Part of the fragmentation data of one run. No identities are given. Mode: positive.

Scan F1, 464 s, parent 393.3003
201.077 4
327.227 3
328.209 2
352.200 4
388.052 1
393.298 100

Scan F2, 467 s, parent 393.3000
113.132 6
180.141 3
250.917 1
253.177 4
327.299 4
345.245 5
377.022 5
379.227 4
393.300 100

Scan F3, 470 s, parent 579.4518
311.297 100
312.295 18
579.452 23

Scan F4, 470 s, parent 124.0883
123.082 8
124.038 12
124.087 100
124.114 5

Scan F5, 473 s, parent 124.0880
83.058 5
124.088 100

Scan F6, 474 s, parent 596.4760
207.121 3
311.295 100
312.297 14
313.308 4
335.716 3
340.324 4
385.347 4
429.355 8
473.369 4
514.398 3
577.327 3
579.445 50
579.510 8
580.448 13
593.523 3
594.479 3

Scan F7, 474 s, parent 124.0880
107.059 9
124.089 100

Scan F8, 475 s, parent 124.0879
123.070 8
123.096 18
123.116 2
124.087 100
124.116 6

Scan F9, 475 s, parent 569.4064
135.101 4
147.123 2
209.160 3
233.170 2
243.161 4
263.168 2
287.155 2
298.876 2
309.280 3
311.304 4
323.030 3
325.271 2
373.220 2
384.270 4
403.014 3
427.271 3
439.192 3
456.326 2
458.210 3
459.167 2
463.362 4
467.243 2
475.198 2
513.367 3
525.279 2
566.452 2
567.384 2
569.403 100

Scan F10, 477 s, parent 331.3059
99.081 20
117.070 19
131.095 18
255.887 31
290.898 24
329.190 35
331.301 100

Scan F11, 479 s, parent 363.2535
226.955 45
251.123 100
357.749 20
361.175 35

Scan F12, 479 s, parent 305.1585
90.978 8
163.907 4
245.881 5
249.838 8
258.882 8
281.903 3
285.287 6
303.222 1
305.158 100

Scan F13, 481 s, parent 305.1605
98.060 100
162.909 79
197.797 15
241.025 42
246.176 82
258.194 42
260.895 64
262.904 99
263.104 56

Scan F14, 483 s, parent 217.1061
174.963 11
177.320 4
217.104 100

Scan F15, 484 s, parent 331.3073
97.102 83
149.099 100
257.269 59
258.856 78
288.239 75
290.892 71
294.860 42
303.266 82
311.293 90
313.290 45
314.814 56
315.302 61

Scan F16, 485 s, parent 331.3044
103.057 11
123.053 18
165.107 18
201.187 13
217.122 14
234.826 4
249.756 7
250.249 2
257.251 25
258.249 32
284.812 12
286.006 5
304.125 8
308.901 9
311.300 47
313.287 16
313.920 10
329.195 6
329.239 18
331.302 100

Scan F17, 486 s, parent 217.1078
137.088 8
160.079 13
200.983 10
217.104 100

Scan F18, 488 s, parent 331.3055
127.094 21
132.994 36
149.118 17
157.100 27
167.180 29
201.163 15
239.239 19
246.988 5
284.903 24
331.302 100

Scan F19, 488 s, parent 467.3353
209.117 8
215.188 8
220.984 7
297.138 7
301.135 5
311.105 7
329.286 8
344.821 9
391.230 4
393.212 9
400.366 4
405.126 6
424.233 9
452.106 1
464.088 4
464.360 3
465.293 13
467.333 100

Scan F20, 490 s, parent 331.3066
117.073 22
170.994 12
181.192 19
204.878 23
243.798 17
278.903 13
284.822 18
304.147 24
331.302 100

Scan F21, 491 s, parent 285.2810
103.076 20
123.117 13
135.115 21
148.964 25
177.163 20
187.171 17
243.885 25
261.888 18
285.283 100

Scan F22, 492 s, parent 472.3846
81.073 6
94.974 1
98.096 5
160.126 4
170.117 5
196.135 13
201.163 5
224.164 8
236.163 9
251.047 4
251.186 6
262.175 4
264.200 7
282.165 2
285.812 1
288.941 6
323.242 3
333.292 1
367.312 6
383.125 3
454.363 4
470.474 4
472.383 100

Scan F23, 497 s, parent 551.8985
85.099 79
87.045 71
133.096 70
133.974 89
135.971 64
162.910 73
177.121 62
178.115 66
276.156 72
324.842 93
347.204 78
410.257 81
419.215 64
434.267 72
463.283 87
481.263 60
517.347 59
523.021 58
523.257 75
527.992 92
528.477 100
537.997 56
543.385 58
549.419 66

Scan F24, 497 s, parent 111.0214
97.008 100
99.953 57
99.971 21
109.018 77

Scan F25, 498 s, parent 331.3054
77.006 28
132.090 15
147.089 18
149.056 18
162.910 25
197.062 15
231.202 20
254.918 7
284.812 14
289.866 30
301.254 13
313.298 49
314.290 13
329.243 19
331.305 100

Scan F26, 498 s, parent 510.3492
88.050 8
89.058 9
99.115 14
127.152 9
133.086 6
140.151 6
141.164 6
146.090 7
155.185 6
170.206 9
173.110 7
178.112 6
215.217 6
225.265 7
226.202 6
229.144 8
232.126 8
301.283 6
329.181 10
341.338 6
348.211 6
375.203 7
427.251 6
435.303 11
463.399 5
464.743 5
486.158 6
510.343 100

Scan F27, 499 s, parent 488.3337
87.041 14
135.104 13
158.964 18
166.100 24
188.098 22
226.960 7
271.803 20
283.307 9
303.180 12
318.991 17
332.776 10
372.723 8
398.885 9
426.800 10
452.264 9
456.332 9
462.109 11
471.230 13
485.356 24
486.124 7
486.161 6
488.336 100

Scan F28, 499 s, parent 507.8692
133.088 87
149.077 43
174.021 68
208.912 44
234.144 56
239.144 80
240.886 66
261.134 64
270.865 43
283.267 39
311.263 44
311.294 50
314.748 57
340.815 45
340.880 43
352.792 40
365.783 40
382.731 69
398.244 100
459.311 51
466.310 45
490.016 45
499.354 39
503.689 39
505.303 58
505.356 52
506.316 50
506.346 65

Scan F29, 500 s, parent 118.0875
102.952 15
118.087 100

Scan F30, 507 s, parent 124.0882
83.063 3
124.088 100

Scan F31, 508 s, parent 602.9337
128.149 35
139.033 40
141.161 34
147.995 41
169.210 57
177.111 42
225.231 33
225.266 76
283.170 37
283.298 100
298.175 52
311.267 52
463.335 42
466.396 38
527.377 33
535.402 35
540.427 39
600.450 40
601.321 31

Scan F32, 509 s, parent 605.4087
107.071 26
152.110 26
182.078 23
247.236 18
258.148 24
265.255 22
268.017 13
284.851 20
289.250 15
309.291 15
311.283 13
312.298 19
331.211 17
352.337 18
439.330 23
456.372 15
515.299 18
538.759 15
542.710 15
557.218 18
564.453 13
569.310 12
585.177 13
585.890 26
602.464 61
603.421 17
603.887 13
605.406 100

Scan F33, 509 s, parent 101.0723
101.070 100

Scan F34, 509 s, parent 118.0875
117.065 41
117.101 35
118.086 100

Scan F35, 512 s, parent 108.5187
108.079 100

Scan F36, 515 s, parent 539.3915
133.087 4
162.146 5
165.159 5
177.112 4
200.957 4
241.878 4
282.282 12
296.038 3
299.305 3
339.173 4
354.240 3
420.252 3
423.334 4
436.225 3
469.782 6
481.385 3
482.449 3
485.349 4
521.421 2
537.004 4
537.145 2
537.548 5
539.391 100

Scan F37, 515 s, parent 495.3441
80.945 31
121.106 55
133.093 74
155.177 7
178.117 46
185.134 43
267.781 19
268.805 49
270.242 61
274.006 44
284.804 34
342.358 53
352.796 44
365.274 28
445.805 12
454.800 9
468.757 40
492.395 90
493.407 100
495.337 87

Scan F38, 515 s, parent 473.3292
123.054 18
136.067 12
226.211 13
242.855 12
270.243 73
271.241 22
272.249 17
284.812 9
288.253 12
289.270 11
405.237 10
419.236 13
470.429 4
471.342 11
471.434 7
473.325 100

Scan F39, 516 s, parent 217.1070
216.086 9
216.155 20
217.106 100
217.129 46
217.176 5
217.254 5

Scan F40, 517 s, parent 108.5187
79.002 100

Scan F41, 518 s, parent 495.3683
127.144 19
158.118 12
162.900 3
166.085 19
178.118 10
252.155 10
258.219 10
270.243 12
284.808 13
323.078 10
435.257 15
441.261 19
457.738 3
489.675 2
493.255 9
493.395 4
495.370 100

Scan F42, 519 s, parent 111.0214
108.515 100

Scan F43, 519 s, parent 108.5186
99.523 100

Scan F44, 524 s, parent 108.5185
98.011 100
100.513 48

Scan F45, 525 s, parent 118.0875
99.510 45
118.088 100

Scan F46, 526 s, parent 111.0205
79.011 100

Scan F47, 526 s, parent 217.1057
160.085 2
217.104 100

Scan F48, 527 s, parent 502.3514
85.103 41
87.045 27
99.124 53
103.087 40
125.153 33
141.099 22
200.864 38
255.005 32
279.840 32
283.175 31
307.287 33
341.357 34
345.170 41
380.700 31
419.343 23
423.359 29
433.270 31
441.081 37
444.340 18
468.721 32
499.831 36
500.387 32
502.356 100

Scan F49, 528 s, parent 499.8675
89.060 57
175.112 52
175.153 36
180.918 32
220.999 11
225.262 33
252.248 34
265.165 27
268.023 30
284.819 100
287.073 15
304.828 13
321.195 87
341.345 32
365.072 58
383.858 30
435.214 21
447.269 26
465.458 35
497.271 29
498.307 46

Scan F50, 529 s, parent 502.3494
83.088 50
89.067 38
129.091 26
141.054 24
163.042 27
180.206 7
211.005 7
217.192 28
285.811 31
303.819 37
322.311 19
334.061 28
390.301 28
401.123 6
432.745 4
470.934 7
499.274 100
499.337 22
499.353 25
500.284 72
500.367 8

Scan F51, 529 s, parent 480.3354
135.006 60
158.964 67
225.037 60
236.243 45
242.847 41
253.044 61
262.263 92
264.271 66
271.062 75
274.268 40
283.298 69
309.104 52
339.123 53
365.173 43
366.177 66
383.171 38
421.214 48
422.230 56
456.281 35
464.452 48
473.300 100

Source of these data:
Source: Homo sapiens
MS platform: maXis
Preparation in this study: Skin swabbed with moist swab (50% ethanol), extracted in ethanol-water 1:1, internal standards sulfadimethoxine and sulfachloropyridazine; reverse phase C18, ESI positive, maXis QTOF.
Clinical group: healthy
Method: C18 reverse phase, ESI positive, maXis
Material: facial skin swab
Extract: ethanol-water 1:1
Title: Shiseido skin samples
